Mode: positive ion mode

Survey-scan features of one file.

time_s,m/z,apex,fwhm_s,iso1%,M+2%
1004,628.572,3.7e1,8,-,-
1004,663.651,3.0e1,3,-,-
1004,575.525,2.4e1,4,-,-
1004,687.667,2.4e1,3,-,-
1004,673.645,2.0e1,4,-,-
1004,533.473,1.8e1,9,-,-
1004,541.552,1.4e1,4,-,-
1004,768.733,1.1e1,5,-,-
1004,755.725,9.1e0,5,-,-
1005,624.639,4.8e1,8,-,-
1005,644.603,4.1e1,12,-,-
1005,706.698,2.5e1,7,-,-
1005,626.654,2.1e1,3,-,-
1005,471.322,1.9e1,6,-,-
1005,355.276,1.6e1,4,-,-
1005,740.691,1.4e1,5,-,-
1005,569.448,1.4e1,5,-,-
1005,185.116,1.2e1,5,-,-
1005,646.622,5.4e1,11,-,-
1005,579.561,4.3e1,8,-,-
1005,633.605,3.1e1,7,-,-
1005,510.507,3.1e1,4,-,-
1005,716.709,2.6e1,6,-,-
1005,686.661,2.6e1,6,-,-
1005,612.548,2.3e1,5,-,-
1005,744.747,1.9e1,7,-,-
1005,610.201,1.6e1,4,-,-
1006,609.608,3.8e1,14,-,-
1006,631.597,3.7e1,10,-,-
1006,567.574,3.5e1,3,-,-
1006,561.501,2.6e1,8,-,-
1006,326.875,1.9e1,9,-,-
1006,559.489,1.8e1,10,-,-
1006,513.501,1.7e1,6,-,-
1006,536.517,4.1e1,10,-,-
1006,565.550,3.0e1,5,-,-
1006,686.648,3.0e1,10,-,-
1006,611.631,2.8e1,3,-,-
1006,586.531,2.5e1,9,-,-
1006,669.607,2.0e1,6,-,-
1006,102.091,2.0e1,16,-,-
1006,111.015,2.0e1,4,-,-
1006,304.303,1.2e1,3,-,-
1007,621.604,4.1e1,8,-,-
1007,623.622,3.1e1,4,-,-
1007,651.671,2.8e1,8,-,-
1007,560.515,2.8e1,3,-,-
1007,170.096,1.5e1,4,-,-
1007,485.358,1.3e1,5,-,-
1007,136.021,1.3e1,9,-,-
1007,428.301,1.2e1,4,-,-
1007,147.934,1.0e1,5,-,-
1007,548.524,4.4e1,4,-,-
1007,577.548,4.2e1,6,-,-
1007,588.538,3.8e1,5,-,-
1007,158.967,3.6e1,7,-,-
1007,542.563,2.5e1,4,-,-
1007,598.631,2.3e1,3,-,-
1007,545.488,2.2e1,8,-,-
1007,487.356,1.7e1,5,-,-
1007,482.479,1.6e1,3,-,-
1007,519.468,1.2e1,9,-,-
1008,678.671,3.9e1,7,-,-
1008,550.186,3.5e1,4,-,-
1008,304.971,3.1e1,3,-,-
1008,544.114,3.0e1,5,-,-
1008,496.486,2.5e1,8,-,-
1008,564.188,1.8e1,4,-,-
1008,441.303,4.1e1,4,-,-
1008,672.649,3.4e1,6,-,-
1008,539.526,2.7e1,5,-,-
1008,629.579,2.5e1,10,-,-
1008,671.611,1.9e1,6,-,-
1009,692.700,3.9e1,5,-,-
1009,647.638,2.7e1,4,-,-
1009,654.590,2.4e1,4,-,-
1009,551.174,2.3e1,4,-,-
1009,506.465,2.2e1,11,-,-
1009,746.742,1.5e1,7,-,-
1009,616.569,4.9e1,4,-,-
1009,621.433,3.7e1,8,-,-
1009,597.612,3.1e1,5,-,-
1009,392.292,1.8e1,5,-,-
1009,528.547,1.7e1,10,-,-
1009,103.959,1.5e1,7,-,-
1010,607.602,4.8e1,10,-,-
1010,512.517,3.7e1,16,-,-
1010,601.548,2.5e1,6,-,-
1010,430.910,2.4e1,4,-,-
1010,419.316,2.3e1,6,-,-
1010,714.692,2.2e1,4,-,-
1010,492.457,1.7e1,5,-,-
1010,724.679,1.5e1,4,-,-
1010,721.743,1.3e1,5,-,-
1010,559.377,1.2e1,6,-,-
1010,550.536,5.4e1,16,-,-
1010,690.688,3.7e1,13,-,-
1010,595.589,3.5e1,2,-,-
1010,575.533,2.7e1,5,-,-
1010,673.633,2.0e1,8,-,-
1010,657.596,1.9e1,7,-,-
1010,468.444,1.1e1,10,-,-
1011,674.647,5.0e1,7,-,-
1011,567.563,3.3e1,3,-,-
1011,656.609,3.1e1,4,-,-
1011,556.576,2.6e1,7,-,-
1011,640.579,2.1e1,5,-,-
1011,687.635,2.0e1,5,-,-
1011,567.334,1.3e1,4,-,-
1011,638.657,5.3e1,4,-,-
1011,393.299,4.7e1,11,-,-
1011,591.561,4.1e1,21,-,-
1011,581.578,3.8e1,6,-,-
1011,524.515,3.6e1,7,-,-
1011,215.123,3.3e1,9,-,-
1011,617.571,3.1e1,13,-,-
1011,570.596,2.6e1,10,-,-
1011,611.618,2.3e1,4,-,-
1011,124.088,1.7e1,6,-,-
1011,765.487,1.6e1,5,-,-
1011,429.292,1.4e1,4,-,-
1012,563.532,3.1e1,15,-,-
1012,508.484,2.9e1,10,-,-
1012,304.971,2.8e1,4,-,-
1012,146.983,2.5e1,8,-,-
1012,498.502,2.3e1,5,-,-
1012,301.152,1.9e1,5,-,-
1012,571.600,1.8e1,3,-,-
1012,197.975,1.6e1,5,-,-
1012,555.452,1.4e1,3,-,-
1012,427.288,5.2e1,11,-,-
1012,546.500,3.4e1,14,-,-
1012,702.680,3.3e1,5,-,-
1012,182.191,3.2e1,14,-,-
1012,718.717,2.6e1,6,-,-
1012,659.634,2.4e1,8,-,-
1012,615.559,2.2e1,4,-,-
1012,527.526,1.7e1,11,-,-
1013,686.658,2.6e1,5,-,-
1013,623.518,2.4e1,3,-,-
1013,362.924,2.2e1,4,-,-
1013,726.674,1.5e1,6,-,-
1013,621.614,4.2e1,5,-,-
1013,534.504,4.0e1,10,55,-
1013,589.546,3.4e1,9,-,-
1013,572.512,2.7e1,11,-,-
1013,684.643,2.6e1,5,-,-
1013,643.599,2.4e1,4,-,-
1013,612.524,2.3e1,3,-,-
1013,537.168,2.2e1,2,115,-
1013,171.150,1.3e1,4,-,-
1013,478.439,1.2e1,7,-,-
1014,633.616,3.0e1,5,-,-
1014,661.646,2.9e1,6,-,-
1014,146.980,2.6e1,7,-,-
1014,533.478,2.1e1,4,-,-
1014,587.518,2.0e1,9,-,-
1014,740.707,1.8e1,4,-,-
1014,701.673,1.6e1,4,-,-
1014,566.891,1.1e1,7,-,-
1014,405.305,1.0e1,7,-,-
1014,610.621,5.2e1,3,-,-
1014,574.535,4.0e1,9,-,-
1014,526.534,3.9e1,8,-,-
1014,609.608,3.7e1,3,-,-
1014,229.142,3.5e1,23,-,-
1014,600.544,3.4e1,17,-,-
1014,716.699,2.8e1,7,-,-
1015,616.570,4.6e1,3,-,-
1015,692.706,3.8e1,7,-,-
1015,103.956,1.8e1,15,-,-
1015,748.759,1.3e1,5,-,-
1015,385.284,9.5e0,3,-,-
1015,569.587,3.6e1,3,-,-
1015,623.632,3.2e1,7,-,-
1015,631.595,3.1e1,5,-,-
1015,627.544,2.7e1,5,-,-
1015,102.126,2.5e1,5,-,-
1015,536.166,2.4e1,3,-,-
1015,613.549,2.4e1,2,-,-
1015,556.588,1.8e1,4,-,-
1015,655.577,1.5e1,3,-,-
1016,540.547,4.3e1,11,-,-
1016,642.594,4.3e1,7,-,-
1016,522.503,3.4e1,7,-,-
1016,621.445,3.0e1,5,-,-
1016,469.923,2.9e1,6,-,-
1016,551.535,2.6e1,9,-,-
1016,525.519,2.2e1,3,-,-
1016,653.578,1.7e1,5,-,-
1016,498.897,1.6e1,7,-,-
1016,112.087,1.4e1,7,-,-
1016,754.707,1.2e1,5,-,-
1016,644.911,9.1e0,4,-,-
1016,427.296,4.1e1,6,-,-
1016,672.638,4.1e1,18,-,-
1016,560.514,3.5e1,7,-,-
1016,597.607,3.1e1,4,-,-
1016,534.495,3.1e1,8,-,-
1016,586.535,2.8e1,10,-,-
